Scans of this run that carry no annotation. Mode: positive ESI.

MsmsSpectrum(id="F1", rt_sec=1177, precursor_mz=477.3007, masses=[128.9528, 145.9995, 181.8606, 221.1090, 241.9616, 260.0540, 271.8227, 307.1073, 308.1136, 309.1137, 317.2654, 364.1736, 365.1770, 384.0576, 416.2246, 421.2408, 433.2302, 434.2348, 459.3801], heights=[8, 3, 3, 3, 3, 3, 2, 4, 7, 6, 3, 26, 42, 3, 12, 4, 13, 100, 4])

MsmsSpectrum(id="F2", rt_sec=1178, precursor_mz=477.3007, masses=[321.3404, 364.3159, 365.2224, 370.8209, 376.3683, 403.4423, 415.4199, 416.2588, 417.2000, 419.2964, 420.3589, 421.2567, 431.4773, 433.2625, 434.2531, 435.2965, 441.4934, 458.5533, 459.3434, 460.3294, 461.2280, 468.7452], heights=[2, 9, 12, 3, 3, 3, 5, 22, 6, 24, 30, 100, 1, 7, 16, 5, 3, 3, 26, 16, 3, 4])

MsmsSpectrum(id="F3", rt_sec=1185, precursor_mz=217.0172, masses=[98.9746, 111.0438, 114.0906, 135.0809, 138.9928, 155.0701, 157.0971, 161.0948, 161.1338, 172.1033, 173.0807, 175.1115, 175.1484, 175.9855, 177.0081, 187.0034, 189.0908, 189.1271, 193.0216, 199.0962, 206.9356, 217.0177], heights=[2, 11, 4, 1, 1, 35, 3, 2, 1, 1, 20, 3, 1, 3, 4, 2, 3, 3, 1, 4, 1, 100])

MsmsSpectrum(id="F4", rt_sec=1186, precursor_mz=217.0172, masses=[83.0681, 95.0641, 97.1007, 110.9878, 114.1498, 115.0628, 123.0541, 128.9875, 132.9877, 147.1040, 155.0377, 157.0370, 158.0793, 159.0313, 161.1108, 173.0570, 173.8051, 175.0154, 175.9563, 182.0844, 189.0857, 199.0471], heights=[3, 3, 3, 4, 2, 5, 2, 14, 4, 4, 53, 100, 19, 3, 5, 47, 2, 12, 28, 2, 2, 66])

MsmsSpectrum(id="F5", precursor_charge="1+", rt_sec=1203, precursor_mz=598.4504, masses=[184.1008, 255.1828, 299.2299, 327.2072, 364.2006, 387.3338, 403.2620, 446.5316, 474.1956, 513.1229, 521.5107, 535.5251, 538.4827, 539.4982, 540.6219, 541.8622, 563.3111, 575.6144, 580.6475, 581.4310, 586.5330, 589.4976], heights=[1, 31, 3, 1, 1, 2, 2, 2, 2, 3, 2, 2, 3, 2, 3, 2, 1, 2, 11, 100, 3, 2])

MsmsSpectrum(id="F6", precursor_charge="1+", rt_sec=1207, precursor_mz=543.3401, masses=[283.3340, 339.7281, 381.2390, 385.2713, 423.0139, 427.0806, 430.4635, 447.2998, 455.1648, 458.1783, 459.3224, 467.4554, 469.3516, 481.1701, 482.5109, 483.3680, 485.3087, 495.0337, 499.3450, 525.4354, 526.3685, 534.9775], heights=[19, 9, 16, 11, 14, 11, 14, 12, 10, 9, 15, 15, 9, 14, 17, 22, 81, 13, 11, 100, 55, 43])

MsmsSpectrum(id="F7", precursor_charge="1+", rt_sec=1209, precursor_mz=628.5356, masses=[140.1433, 460.4114, 473.3819, 486.4243, 583.5161, 598.5432, 628.5370], heights=[1, 26, 2, 1, 100, 1, 24])

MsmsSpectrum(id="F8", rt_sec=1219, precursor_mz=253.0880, masses=[95.0546, 97.1106, 109.0705, 111.1445, 123.0473, 137.0937, 138.1699, 151.0664, 165.1442, 169.0355, 175.0859, 178.2060, 183.0569, 193.0438, 195.0750, 196.1826, 207.1190, 210.9452, 217.1756, 225.1482, 235.1145, 236.0908], heights=[7, 6, 11, 6, 8, 10, 7, 12, 7, 10, 7, 5, 17, 47, 39, 21, 11, 54, 11, 7, 100, 14])

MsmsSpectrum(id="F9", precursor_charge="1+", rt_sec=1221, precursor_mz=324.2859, masses=[127.9569, 181.1240, 210.2285, 212.2107, 239.0078, 240.2557, 251.0882, 264.2318, 265.1647, 266.2914, 267.1230, 268.1529, 281.0655, 282.3199, 289.2343, 293.2804, 296.3380, 300.3466, 304.7210, 306.2741, 307.3210, 324.2875], heights=[6, 6, 9, 7, 6, 18, 7, 9, 24, 17, 10, 23, 9, 41, 18, 8, 20, 7, 6, 100, 49, 73])

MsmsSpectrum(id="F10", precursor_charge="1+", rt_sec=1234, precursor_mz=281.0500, masses=[97.0281, 109.1307, 111.1041, 123.0312, 135.0963, 137.0601, 149.1290, 165.1406, 169.1291, 179.1487, 193.1163, 206.1177, 211.2157, 221.1086, 223.2173, 235.1897, 237.1133, 245.2726, 246.2316, 262.3315, 263.2227, 264.2446], heights=[3, 4, 4, 6, 3, 5, 3, 4, 3, 6, 6, 3, 3, 8, 4, 11, 3, 27, 17, 7, 100, 39])

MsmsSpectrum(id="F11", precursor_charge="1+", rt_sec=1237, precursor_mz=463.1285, masses=[123.1503, 192.9333, 255.1745, 305.2166, 307.1515, 309.2553, 333.1942, 350.3862, 375.4298, 378.0265, 389.4355, 400.2593, 403.3816, 404.3359, 405.3651, 417.4087, 419.2970, 420.2780, 421.2617, 444.4415, 445.3944, 446.2935], heights=[5, 11, 12, 6, 5, 6, 5, 5, 6, 8, 5, 5, 23, 7, 11, 6, 24, 13, 5, 33, 100, 39])

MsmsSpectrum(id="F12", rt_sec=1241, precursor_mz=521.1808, masses=[184.0242, 275.2394, 349.2534, 375.2703, 381.4031, 401.3603, 417.4485, 436.2244, 439.3124, 445.2209, 447.4410, 458.1777, 459.2527, 461.2986, 463.2033, 465.5310, 485.4874, 486.9569, 489.4579, 502.4735, 503.4267, 504.3755], heights=[9, 7, 11, 9, 8, 15, 7, 11, 8, 13, 8, 9, 14, 26, 17, 7, 19, 7, 13, 12, 100, 73])

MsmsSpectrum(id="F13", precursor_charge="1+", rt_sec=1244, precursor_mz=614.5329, masses=[140.0259, 348.1825, 363.2816, 389.3773, 415.2835, 460.4322, 461.4514, 475.4091, 476.4820, 501.4466, 502.4426, 503.4096, 528.8444, 538.6798, 542.6650, 578.4828, 596.4855, 597.4781, 599.6296], heights=[5, 2, 2, 2, 3, 10, 2, 28, 6, 8, 100, 16, 1, 1, 3, 1, 2, 9, 3])

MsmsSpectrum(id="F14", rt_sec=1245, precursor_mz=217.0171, masses=[98.9751, 111.0438, 114.0910, 130.9074, 135.0808, 155.0701, 157.0965, 173.0803, 174.9700, 175.1109, 175.9847, 177.0087, 184.0834, 189.0910, 189.1271, 199.0967, 217.0177], heights=[1, 3, 2, 1, 1, 13, 2, 9, 1, 1, 2, 1, 1, 1, 1, 2, 100])

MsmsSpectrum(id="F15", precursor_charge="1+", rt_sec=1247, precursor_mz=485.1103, masses=[104.1042, 105.0315, 132.9663, 169.1100, 237.1280, 285.0739, 351.2723, 353.3440, 359.1978, 363.3703, 400.0384, 403.1809, 414.7096, 425.2854, 427.1493, 441.2515, 449.4258, 466.4696, 467.3188, 468.3804, 475.8889, 476.8973], heights=[28, 14, 11, 10, 9, 12, 21, 12, 9, 8, 9, 11, 7, 28, 12, 13, 9, 47, 100, 30, 7, 17])

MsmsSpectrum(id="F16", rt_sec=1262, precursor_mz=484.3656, masses=[104.0341, 105.0898, 106.0837, 147.0741, 184.0992, 185.0349, 295.3125, 298.3046, 366.3854, 398.8425, 399.4743, 400.2750, 403.2250, 407.3474, 424.5028, 426.3424, 427.2555, 442.2369, 449.4197, 465.4624, 466.4591, 467.4757], heights=[100, 44, 10, 3, 4, 3, 3, 3, 3, 5, 4, 3, 4, 4, 16, 7, 4, 3, 5, 8, 30, 68])

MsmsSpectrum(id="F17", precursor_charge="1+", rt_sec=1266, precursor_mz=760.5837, masses=[176.9221, 183.9453, 281.0699, 283.0505, 285.2493, 329.2985, 397.1115, 496.5802, 503.0988, 504.4318, 547.4400, 575.5851, 606.6104, 656.9995, 684.6277, 699.4981, 701.2650, 702.4883, 716.3246, 725.3168, 742.7381, 743.5806], heights=[3, 73, 5, 5, 3, 4, 3, 4, 3, 3, 10, 3, 4, 3, 3, 5, 3, 3, 4, 4, 20, 100])

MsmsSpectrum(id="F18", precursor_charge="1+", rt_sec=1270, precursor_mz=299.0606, masses=[95.0850, 109.1009, 192.8485, 229.1208, 243.7451], heights=[90, 100, 68, 76, 56])

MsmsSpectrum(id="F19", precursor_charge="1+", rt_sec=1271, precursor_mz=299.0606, masses=[84.0534, 109.0931, 111.1520, 179.1665, 183.1921, 189.1931, 199.0932, 214.2581, 217.0253, 225.2131, 239.2365, 241.2186, 243.2217, 253.3109, 255.2933, 257.1777, 263.3152, 264.3291, 265.2658, 281.3185, 283.1068, 290.2949], heights=[4, 7, 8, 5, 5, 10, 30, 4, 5, 8, 28, 7, 16, 25, 5, 15, 9, 6, 4, 100, 84, 5])

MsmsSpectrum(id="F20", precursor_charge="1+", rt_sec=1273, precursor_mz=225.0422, masses=[111.0011, 119.0403, 123.0887, 124.0833, 143.1127, 147.1149, 150.0425, 151.1044, 161.0799, 164.1193, 165.1598, 179.1370, 182.2231, 183.0645, 183.9801, 189.1114, 196.1410, 197.2416, 207.0712, 208.1444, 208.9888, 211.0858], heights=[7, 3, 7, 3, 3, 4, 4, 5, 5, 5, 17, 21, 6, 27, 16, 14, 4, 3, 100, 24, 88, 4])

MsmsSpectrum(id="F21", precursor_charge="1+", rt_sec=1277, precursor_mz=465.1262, masses=[133.0205, 171.0768, 172.0947, 177.0317, 221.2356, 265.2299, 271.2264, 283.1289, 293.3242, 309.2772, 315.3535, 347.2834, 365.2617, 380.8930, 405.4623, 419.4656, 421.3866, 423.3651, 429.4081, 446.4221, 447.3832, 448.2484], heights=[8, 47, 17, 12, 6, 8, 16, 33, 7, 7, 9, 6, 9, 8, 19, 7, 13, 6, 7, 24, 100, 33])

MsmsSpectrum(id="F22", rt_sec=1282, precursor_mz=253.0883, masses=[59.0161, 81.0532, 95.1088, 97.0826, 111.0790, 123.0771, 137.1526, 138.0568, 151.1414, 165.1608, 169.0071, 178.1058, 193.0168, 195.0553, 196.1105, 197.1192, 207.1566, 210.9601, 217.1786, 225.1669, 235.2716, 236.2780], heights=[15, 4, 7, 6, 10, 10, 5, 5, 20, 6, 5, 6, 26, 31, 15, 15, 15, 43, 14, 6, 100, 8])

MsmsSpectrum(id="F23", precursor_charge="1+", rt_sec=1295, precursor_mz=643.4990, masses=[377.2527, 378.2599, 402.2609, 445.3154, 458.3204, 475.3129, 489.3774, 501.3770, 514.3849, 531.3754, 557.4391, 570.4466, 571.4556, 613.4996, 628.4731, 643.5001], heights=[4, 1, 1, 21, 1, 4, 10, 2, 1, 43, 13, 1, 1, 1, 1, 100])

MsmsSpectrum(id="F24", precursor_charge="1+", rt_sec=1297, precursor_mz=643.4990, masses=[377.3039, 378.2654, 445.4039, 458.3995, 475.3756, 482.2647, 489.3958, 490.4384, 501.4877, 514.5154, 516.5345, 531.3925, 532.3029, 557.5092, 582.2893, 583.3419, 587.5504, 613.6204, 625.5385, 626.5991], heights=[2, 5, 17, 1, 4, 3, 6, 2, 4, 1, 1, 100, 1, 20, 1, 2, 1, 2, 2, 1])

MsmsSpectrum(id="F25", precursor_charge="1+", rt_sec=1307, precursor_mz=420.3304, masses=[171.0560, 266.2268, 401.6749, 403.2490], heights=[57, 53, 2, 100])

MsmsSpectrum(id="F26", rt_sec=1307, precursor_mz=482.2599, masses=[104.1067, 124.9994, 167.9796, 184.0731, 185.9901, 421.2081, 439.2189, 482.2610], heights=[50, 1, 38, 8, 1, 100, 3, 99])

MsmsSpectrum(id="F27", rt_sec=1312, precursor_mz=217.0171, masses=[109.1367, 111.0284, 114.0096, 115.0452, 124.0131, 128.9742, 129.9428, 133.0562, 135.0449, 140.9792, 145.0989, 154.9596, 156.0617, 157.1067, 158.0253, 161.1106, 173.0907, 175.1077, 175.9669, 189.0460, 193.9435, 198.9799], heights=[2, 6, 4, 7, 3, 3, 2, 2, 2, 3, 5, 62, 2, 100, 22, 5, 73, 21, 41, 4, 2, 60])

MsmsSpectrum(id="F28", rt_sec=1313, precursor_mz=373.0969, masses=[92.9061, 128.9533, 149.0588, 174.0472, 187.0978, 196.0392, 246.9619, 266.9986, 267.9992, 268.9958, 283.0458, 283.2623, 284.2659, 285.0090, 286.0093, 287.0065, 299.2084, 323.6782, 355.2690, 356.0762, 357.0673, 373.1008], heights=[2, 3, 1, 2, 3, 2, 2, 6, 5, 28, 3, 20, 4, 7, 6, 33, 2, 1, 2, 2, 100, 2])

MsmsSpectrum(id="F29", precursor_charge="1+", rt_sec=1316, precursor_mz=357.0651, masses=[123.8507, 128.9532, 247.7522, 266.9987, 267.9996, 268.9958, 270.9742, 283.7129, 285.0094, 286.0097, 287.0066, 296.2947, 310.3132, 316.8597, 326.8550, 338.3384, 341.0358, 357.0673], heights=[1, 3, 1, 11, 10, 39, 2, 1, 16, 15, 46, 5, 2, 1, 1, 1, 3, 100])

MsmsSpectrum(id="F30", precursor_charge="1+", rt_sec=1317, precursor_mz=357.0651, masses=[191.1700, 239.1132, 267.0499, 268.1431, 269.0198, 270.0874, 271.0809, 272.1905, 285.1344, 285.9976, 287.0039, 296.3631, 297.2295, 299.1238, 309.2909, 313.3173, 315.2743, 329.3641, 338.3966, 339.3506, 340.2795, 341.1668], heights=[4, 5, 34, 18, 100, 4, 8, 4, 4, 5, 26, 22, 14, 13, 4, 4, 5, 4, 13, 46, 8, 8])

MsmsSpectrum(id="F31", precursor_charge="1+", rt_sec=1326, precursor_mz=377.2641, masses=[88.9891, 96.9734, 132.9816, 151.1482, 177.0204, 195.0578, 251.1163, 271.2430, 275.2065, 279.2178, 284.3560, 289.2440, 291.1517, 293.1814, 302.3097, 303.2845, 319.1147, 333.3015, 341.3835, 345.3517, 359.3610, 360.2828], heights=[18, 6, 26, 8, 18, 100, 19, 21, 10, 8, 6, 7, 7, 20, 5, 7, 10, 10, 9, 12, 94, 10])

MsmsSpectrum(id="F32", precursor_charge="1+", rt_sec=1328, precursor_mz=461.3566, masses=[128.9535, 162.1471, 341.0142, 346.1766, 397.4134, 419.2509, 449.8983], heights=[100, 38, 41, 35, 33, 100, 39])

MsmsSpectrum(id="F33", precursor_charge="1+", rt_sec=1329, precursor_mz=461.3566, masses=[288.9161, 311.2773, 341.1868, 349.3777, 351.2713, 373.4086, 374.4271, 375.2542, 377.1905, 378.0176, 401.3349, 403.2747, 404.3835, 405.3607, 418.1845, 419.2337, 426.2730, 427.2958, 443.6960, 445.2993, 453.4550, 454.4338], heights=[5, 11, 5, 5, 6, 7, 10, 5, 37, 4, 15, 10, 6, 25, 12, 14, 5, 15, 21, 100, 7, 9])

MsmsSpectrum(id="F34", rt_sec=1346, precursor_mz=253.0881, masses=[71.0779, 83.0878, 95.0802, 97.0788, 108.9989, 110.9923, 123.0806, 137.0381, 138.0506, 151.0029, 165.1686, 168.8900, 175.0615, 179.1272, 193.0575, 195.1358, 196.2107, 211.0123, 217.2335, 225.1176, 234.1115, 235.1667], heights=[8, 5, 6, 5, 9, 8, 13, 8, 5, 17, 6, 8, 5, 10, 47, 41, 17, 52, 10, 5, 7, 100])

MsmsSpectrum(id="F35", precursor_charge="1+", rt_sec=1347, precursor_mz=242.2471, masses=[71.0903, 95.9815, 99.0190, 101.0519, 111.0720, 122.1043, 125.0666, 160.9595, 171.9748, 181.9966, 183.0782, 184.0542, 185.2117, 189.1028, 198.2328, 200.2581, 201.0379, 206.2026, 207.1671, 212.2312, 224.1942, 225.1456], heights=[7, 7, 6, 7, 12, 11, 13, 6, 6, 45, 23, 10, 13, 10, 15, 39, 28, 25, 20, 9, 100, 78])

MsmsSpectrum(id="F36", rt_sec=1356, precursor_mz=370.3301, masses=[106.0858, 116.9676, 118.9831, 128.9533, 159.0141, 161.0298, 183.1747, 184.8537, 192.8966, 195.0357, 252.9542, 268.9499, 309.2782, 310.9952, 329.0076, 352.3214, 353.0411, 370.3325], heights=[100, 12, 1, 2, 3, 1, 1, 1, 2, 70, 1, 5, 28, 3, 3, 6, 2, 32])

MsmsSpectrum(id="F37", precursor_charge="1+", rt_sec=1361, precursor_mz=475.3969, masses=[209.1231, 291.2755, 321.2997, 322.3186, 363.2876, 364.2926, 376.3753, 403.3820, 404.3505, 419.2682, 457.3816, 458.3825, 460.4134, 461.4147], heights=[5, 1, 25, 3, 100, 11, 4, 8, 2, 5, 4, 1, 16, 4])

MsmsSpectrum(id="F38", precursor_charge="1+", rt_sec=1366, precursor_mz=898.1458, masses=[339.9863, 496.2297, 506.1921, 524.1194, 542.1521, 614.3726, 712.6525, 713.7293, 768.0301, 796.9372, 797.6258, 810.7838, 811.7108, 813.4863, 814.2852, 839.9086, 854.4638, 867.0715, 875.9464, 879.7761, 880.8864, 881.6997], heights=[18, 4, 1, 100, 23, 2, 3, 4, 1, 2, 6, 3, 2, 2, 2, 2, 2, 2, 2, 3, 5, 3])

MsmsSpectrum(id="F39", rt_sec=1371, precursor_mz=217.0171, masses=[111.0439, 114.0911, 115.0484, 155.0700, 157.0966, 173.0806, 174.9708, 175.1106, 175.9843, 177.0075, 189.0919, 199.0967, 217.0177], heights=[2, 2, 1, 9, 2, 8, 1, 1, 1, 1, 1, 2, 100])

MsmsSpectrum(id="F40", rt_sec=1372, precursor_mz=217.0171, masses=[100.9924, 111.0551, 114.0376, 115.0534, 121.1185, 133.0828, 135.1216, 143.0771, 147.1024, 148.9703, 155.0064, 157.0190, 158.0380, 161.0815, 173.0826, 174.0067, 175.1412, 175.9308, 180.8128, 189.0616, 199.1720, 200.1925], heights=[1, 13, 3, 5, 2, 5, 2, 3, 5, 6, 52, 100, 13, 4, 60, 1, 7, 29, 10, 4, 53, 5])

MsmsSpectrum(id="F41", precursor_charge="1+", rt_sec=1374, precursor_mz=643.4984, masses=[140.1069, 154.1223, 376.2438, 377.2509, 378.2603, 417.3184, 445.3153, 458.3252, 475.3138, 488.3705, 489.3776, 490.3852, 501.3767, 516.3508, 529.4428, 531.3746, 557.4396, 570.4542, 587.4386, 613.4963, 625.4946, 643.4889], heights=[20, 5, 3, 8, 25, 3, 100, 3, 32, 4, 16, 10, 14, 3, 8, 33, 76, 3, 7, 3, 3, 46])

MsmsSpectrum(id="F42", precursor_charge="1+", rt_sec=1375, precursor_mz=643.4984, masses=[378.3208, 444.4807, 445.4058, 460.4613, 475.3567, 488.5173, 489.5401, 490.4649, 501.4575, 516.5959, 529.5636, 531.4205, 557.5114, 558.4775, 570.5886, 583.4614, 587.5403, 613.5649, 614.2908, 615.6738, 625.5555, 626.6061], heights=[26, 2, 16, 5, 22, 6, 3, 44, 11, 4, 2, 100, 94, 9, 4, 3, 20, 34, 4, 4, 10, 12])

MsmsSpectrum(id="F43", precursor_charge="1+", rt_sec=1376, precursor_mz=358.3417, masses=[100.8644, 102.8514, 128.9544, 129.9561, 162.9941, 192.2047, 205.9855, 214.1195, 226.8552, 229.2585, 235.7842, 262.1402, 282.1765, 284.2941, 288.3125, 318.8541], heights=[18, 16, 27, 18, 19, 18, 16, 16, 19, 16, 18, 17, 17, 100, 19, 25])

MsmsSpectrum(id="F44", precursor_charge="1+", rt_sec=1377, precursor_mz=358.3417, masses=[100.1000, 169.1030, 246.1582, 254.0694, 269.3110, 270.0251, 272.2310, 273.0190, 282.2204, 284.2505, 298.3027, 300.3267, 302.2590, 303.1715, 313.2769, 316.3188, 323.3544, 326.3940, 329.1052, 340.3090, 341.2761, 349.2389], heights=[3, 3, 3, 5, 3, 3, 3, 3, 12, 20, 20, 4, 16, 4, 6, 17, 4, 6, 4, 100, 50, 4])

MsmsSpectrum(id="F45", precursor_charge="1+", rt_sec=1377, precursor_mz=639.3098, masses=[337.0237, 338.0267, 339.0274, 393.0863, 394.0892, 395.0910, 470.1191, 471.1214, 525.1836, 526.1826, 527.1850, 581.2487, 582.2451, 583.2475, 639.3115], heights=[3, 3, 2, 5, 8, 6, 2, 3, 2, 14, 31, 1, 20, 100, 14])

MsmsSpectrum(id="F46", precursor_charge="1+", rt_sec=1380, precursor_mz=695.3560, masses=[184.1009, 377.3801, 396.4051, 454.3539, 496.4420, 571.5659, 575.5163, 597.4185, 610.4457, 611.2919, 635.5223, 636.7317, 637.4803, 638.3439, 639.2810, 651.4447, 659.2707, 664.6695, 676.8284, 677.5797, 678.5180, 686.7191], heights=[30, 41, 29, 26, 27, 39, 35, 25, 95, 34, 68, 72, 45, 37, 44, 60, 49, 38, 59, 100, 78, 73])

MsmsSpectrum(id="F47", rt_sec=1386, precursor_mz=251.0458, masses=[95.0680, 111.0296, 121.0232, 122.9676, 133.1513, 135.1178, 137.1108, 149.1392, 151.0765, 153.1513, 163.1044, 165.0188, 167.1503, 175.0501, 177.1473, 191.2238, 193.2055, 194.1259, 209.1420, 215.2126, 233.1807, 234.1990], heights=[5, 4, 4, 25, 3, 3, 6, 10, 8, 5, 7, 4, 6, 10, 9, 19, 8, 4, 11, 10, 100, 4])

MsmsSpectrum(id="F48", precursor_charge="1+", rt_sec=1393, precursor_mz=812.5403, masses=[207.9821, 493.2520, 605.6581, 606.6353, 613.6754, 627.6320, 628.5733, 645.7318, 713.2438, 714.7239, 715.6860, 725.5983, 726.7325, 727.4102, 728.2972, 752.5600, 753.6562, 754.6778, 776.6141, 794.6194, 795.5962, 803.5999], heights=[24, 1, 15, 2, 3, 100, 2, 1, 1, 10, 4, 22, 2, 1, 1, 1, 1, 1, 2, 5, 3, 1])

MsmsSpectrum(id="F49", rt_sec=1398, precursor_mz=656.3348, masses=[184.1434, 391.2818, 442.2360, 450.3652, 515.5400, 536.5035, 555.2513, 557.0257, 571.3618, 572.1877, 596.3378, 597.3832, 598.5389, 611.4108, 612.3967, 613.2265, 620.2156, 622.3301, 638.6894, 639.3743, 640.6509, 643.4785], heights=[3, 3, 3, 2, 5, 2, 2, 3, 6, 4, 3, 5, 2, 2, 4, 4, 3, 3, 29, 100, 3, 5])

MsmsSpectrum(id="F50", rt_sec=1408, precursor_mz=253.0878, masses=[59.0251, 95.0442, 111.0467, 121.0955, 123.1189, 138.1358, 141.0775, 151.0261, 165.0978, 168.9601, 179.0975, 191.1150, 192.9613, 194.9834, 196.1028, 197.2318, 207.1631, 210.9907, 217.2133, 225.1754, 235.1901, 236.2352], heights=[20, 5, 6, 4, 7, 8, 3, 5, 7, 9, 5, 4, 33, 46, 18, 4, 13, 50, 16, 4, 100, 14])

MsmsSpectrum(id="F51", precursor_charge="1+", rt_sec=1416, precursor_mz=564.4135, masses=[364.4037, 424.3732, 462.4327, 479.4865, 480.4486, 481.4450, 490.5768, 504.5588, 505.5069, 506.4528, 507.1795, 508.4408, 509.4340, 529.4477, 545.5391, 546.4698, 547.4164], heights=[2, 3, 2, 2, 100, 28, 1, 2, 2, 2, 1, 43, 11, 2, 1, 10, 16])

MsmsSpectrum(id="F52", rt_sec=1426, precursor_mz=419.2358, masses=[115.0267, 116.9848, 121.1319, 167.0941, 181.0126, 193.0429, 195.0603, 219.0469, 221.0510, 265.2885, 275.1842, 293.2649, 296.2167, 297.1455, 323.2127, 341.2755, 361.3495, 363.2789, 375.1219, 383.3971, 401.3481, 402.3913], heights=[2, 39, 1, 2, 3, 21, 1, 9, 52, 2, 2, 3, 3, 100, 2, 2, 2, 2, 2, 3, 20, 2])

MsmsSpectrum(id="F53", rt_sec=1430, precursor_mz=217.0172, masses=[83.0514, 111.0369, 114.1008, 115.0143, 129.0237, 132.9856, 139.1395, 147.0743, 149.0003, 154.9725, 157.0267, 157.8718, 159.0812, 161.0456, 172.9891, 175.0235, 175.9701, 181.1428, 189.0381, 189.8997, 198.1661, 199.1552], heights=[10, 11, 6, 8, 5, 2, 1, 3, 3, 46, 100, 10, 5, 6, 56, 14, 18, 2, 1, 1, 2, 43])

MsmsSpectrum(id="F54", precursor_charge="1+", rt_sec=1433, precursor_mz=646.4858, masses=[380.2960, 429.3636, 475.3480, 487.4654, 492.3335, 518.4495, 526.4182, 534.3522, 535.3751, 541.5019, 542.7213, 560.8835, 574.6224, 584.4172, 588.4849, 599.5395, 600.6068, 602.9782, 628.4310, 629.5611, 631.4911, 632.5555], heights=[3, 2, 16, 2, 11, 4, 3, 100, 5, 15, 2, 2, 5, 2, 2, 26, 2, 2, 5, 3, 24, 4])

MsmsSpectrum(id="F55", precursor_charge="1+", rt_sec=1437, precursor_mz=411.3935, masses=[128.9533, 140.1437, 141.1474, 164.1647, 164.9196, 211.7613, 217.0179, 218.1439, 246.2428, 261.7300, 327.0771], heights=[9, 11, 7, 2, 4, 2, 100, 3, 3, 2, 5])

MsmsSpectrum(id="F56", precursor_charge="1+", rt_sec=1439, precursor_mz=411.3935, masses=[216.9639, 217.9649, 237.1025, 267.2463, 277.2174, 295.1531, 299.2654, 309.2615, 321.3446, 323.2198, 326.7272, 337.3492, 338.4138, 351.2684, 355.3298, 356.3132, 365.2973, 369.2971, 375.4256, 393.2724, 394.3292, 402.7682], heights=[100, 5, 3, 3, 3, 3, 4, 3, 4, 5, 7, 3, 2, 18, 4, 3, 3, 12, 5, 48, 17, 3])

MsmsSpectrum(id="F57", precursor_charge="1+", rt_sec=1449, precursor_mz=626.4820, masses=[283.2279, 353.2795, 415.3221, 465.2544, 514.4622, 523.1220, 541.0451, 542.2833, 565.2294, 566.3367, 567.3013, 568.2962, 583.2504, 590.4020, 591.4655, 608.3742, 609.4793, 610.5386], heights=[38, 1, 2, 1, 1, 1, 2, 2, 3, 5, 1, 2, 1, 1, 2, 15, 100, 2])

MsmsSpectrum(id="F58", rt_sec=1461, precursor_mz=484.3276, masses=[227.1420, 301.3008, 343.4095, 345.2685, 399.3301, 422.3288, 423.4313, 424.3207, 425.2465, 426.4250, 464.3869, 466.3504, 467.3522, 475.4722], heights=[1, 2, 19, 1, 2, 1, 3, 2, 1, 3, 5, 100, 8, 2])

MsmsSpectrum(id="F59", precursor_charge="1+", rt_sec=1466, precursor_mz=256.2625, masses=[60.0919, 74.0926, 85.1104, 102.0417, 111.0665, 128.0404, 137.1693, 142.0634, 168.1030, 179.1865, 181.1852, 188.0876, 195.1047, 195.9814, 198.0718, 209.1112, 210.2369, 211.1928, 212.0402, 213.8320, 238.1058, 239.1632], heights=[9, 6, 9, 11, 13, 9, 5, 9, 8, 6, 5, 5, 8, 30, 15, 5, 21, 14, 9, 19, 100, 67])

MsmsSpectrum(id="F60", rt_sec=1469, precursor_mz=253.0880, masses=[59.0769, 109.1181, 123.0524, 129.0168, 137.0414, 138.1631, 151.1301, 169.0267, 175.1030, 177.1164, 179.0647, 189.1666, 193.0864, 195.0248, 196.1024, 197.2050, 207.1905, 210.9837, 217.1418, 225.1903, 235.1513, 236.2338], heights=[29, 4, 5, 3, 6, 6, 5, 7, 4, 7, 4, 4, 37, 58, 27, 3, 10, 56, 14, 7, 100, 17])

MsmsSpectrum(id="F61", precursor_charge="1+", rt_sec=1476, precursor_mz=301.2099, masses=[146.9949, 149.1654, 164.1027, 167.1192, 175.0539, 178.9745, 197.1046, 199.0883, 203.1635, 205.2104, 213.2547, 216.0799, 217.0880, 227.1301, 241.1658, 243.2293, 257.1726, 259.1460, 270.1535, 271.2905, 283.2927, 284.2647], heights=[14, 15, 10, 13, 23, 10, 9, 16, 10, 11, 26, 14, 16, 30, 18, 22, 16, 25, 10, 40, 100, 51])

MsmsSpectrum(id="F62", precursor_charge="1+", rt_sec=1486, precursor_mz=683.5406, masses=[301.2830, 341.1108, 354.9915, 427.3195, 429.1578, 563.4321, 598.3435, 599.3301, 607.6035, 623.3279, 624.5477, 625.6253, 626.6852, 640.0858, 641.6616, 647.4869, 653.0903, 656.9004, 665.4493, 666.4105, 667.6306, 674.4456], heights=[18, 13, 28, 43, 100, 20, 27, 18, 24, 17, 23, 43, 14, 17, 30, 45, 13, 21, 48, 68, 13, 19])

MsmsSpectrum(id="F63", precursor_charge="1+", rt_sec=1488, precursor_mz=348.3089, masses=[89.0878, 122.9962, 135.1096, 151.0636, 217.1697, 224.1006, 233.0896, 234.9183, 238.2740, 246.3104, 263.1506, 286.3369, 288.2616, 290.2688, 292.3297, 302.2997, 303.2823, 312.6823, 330.3730, 331.3416, 332.0807, 340.0468], heights=[17, 6, 5, 32, 9, 6, 8, 6, 6, 10, 8, 9, 15, 8, 7, 9, 11, 8, 100, 46, 9, 7])

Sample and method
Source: Homo sapiens
Instrument: LTQ Orbitrap Velos
Treatment: icMERS-CoV infection
Time: 0 hours
Material: Calu-3 2B4 cells
Method: lipidomics, positive mode
Title: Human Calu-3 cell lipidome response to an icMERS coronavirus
